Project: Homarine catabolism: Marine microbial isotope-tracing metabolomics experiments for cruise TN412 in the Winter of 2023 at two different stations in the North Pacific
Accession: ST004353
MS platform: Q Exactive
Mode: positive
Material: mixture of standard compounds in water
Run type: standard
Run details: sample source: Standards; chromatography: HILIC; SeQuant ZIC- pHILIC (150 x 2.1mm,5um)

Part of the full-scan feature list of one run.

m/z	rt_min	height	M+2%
167.093	7.92	8.2e4	-
151.058	7.92	7.5e4	-
165.077	7.92	5.6e4	-
179.182	7.92	5.2e4	-
82.066	7.92	4.7e4	-
194.022	7.93	1.5e5	-
102.067	7.93	1.1e5	-
99.067	7.93	8.9e4	-
149.082	7.93	7.5e4	-
182.093	7.93	7.5e4	-
130.086	7.93	6.5e4	-
324.077	7.93	6.3e4	-
155.093	7.93	5.8e4	-
313.143	7.93	4.3e4	-
400.039	7.95	2.2e5	-
250.051	7.95	2.1e5	-
445.165	7.95	2.0e5	-
81.045	7.95	1.3e5	-
155.082	7.95	1.1e5	-
170.093	7.95	1.0e5	-
69.071	7.95	1.0e5	-
209.103	7.95	7.0e4	-
156.077	7.95	5.7e4	-
141.066	7.96	1.1e5	-
152.047	7.96	8.9e4	-
412.982	7.98	1.0e5	-
163.098	7.98	8.0e4	-
112.051	7.98	7.8e4	-
204.277	7.98	7.7e4	-
400.244	7.98	7.4e4	-
96.045	7.98	7.1e4	-
193.095	7.99	1.4e5	-
315.159	7.99	1.2e5	-
87.027	7.99	1.2e5	-
220.133	7.99	7.0e4	-
191.111	7.99	5.9e4	-
259.012	8.01	7.8e4	-
60.082	8.01	4.9e4	-
213.094	8.02	8.3e4	-
145.050	8.04	1.3e5	-
